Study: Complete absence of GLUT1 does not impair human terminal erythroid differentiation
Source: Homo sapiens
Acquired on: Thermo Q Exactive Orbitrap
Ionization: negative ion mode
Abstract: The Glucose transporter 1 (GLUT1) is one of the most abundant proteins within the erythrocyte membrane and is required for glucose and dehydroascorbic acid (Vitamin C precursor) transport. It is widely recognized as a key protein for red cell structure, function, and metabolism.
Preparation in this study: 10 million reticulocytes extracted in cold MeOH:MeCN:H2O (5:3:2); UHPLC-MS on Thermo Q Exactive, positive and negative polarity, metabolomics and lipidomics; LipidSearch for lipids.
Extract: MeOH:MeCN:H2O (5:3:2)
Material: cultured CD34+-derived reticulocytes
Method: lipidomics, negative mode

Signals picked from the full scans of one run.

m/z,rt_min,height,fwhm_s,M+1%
315.1449,3.22,2.9e4,6,-
697.4823,3.23,9.9e4,6,-
750.5395,3.23,8.4e4,3,-
1205.7534,3.23,8.3e4,8,-
808.5502,3.23,8.2e4,9,-
900.4426,3.23,8.0e4,3,-
225.1856,3.23,3.3e4,16,-
415.2338,3.23,3.0e4,6,-
953.4857,3.25,8.7e4,3,65
930.4815,3.25,6.0e4,4,-
539.3256,3.25,5.8e4,12,-
221.0814,3.25,3.2e4,9,-
850.5606,3.26,1.6e5,5,66
920.5675,3.26,1.3e5,3,-
579.5359,3.26,1.2e5,7,-
793.5562,3.26,8.9e4,6,-
453.3951,3.27,1.8e5,6,-
536.3809,3.27,1.0e5,24,39
824.9682,3.27,9.9e4,3,-
952.4790,3.27,5.0e4,6,-
1211.7607,3.27,4.5e4,6,-
520.3926,3.27,4.3e4,10,-
875.1459,3.27,3.6e4,14,-
868.5532,3.29,1.2e5,4,-
673.4816,3.29,1.1e5,4,55
614.3587,3.29,1.1e5,18,-
593.1225,3.31,1.9e5,5,51
136.8903,3.31,1.8e5,15,-
250.1444,3.31,1.8e5,5,-
365.1637,3.31,1.6e5,6,-
940.5388,3.31,1.5e5,4,-
798.5626,3.31,1.4e5,6,-
208.9494,3.31,1.0e5,13,-
939.5486,3.31,9.9e4,4,-
306.2003,3.31,8.7e4,23,-
625.3991,3.31,8.7e4,8,-
154.0863,3.31,8.3e4,203,-
699.4953,3.31,7.7e4,11,-
243.1235,3.31,7.7e4,9,-
595.3732,3.31,7.0e4,17,-
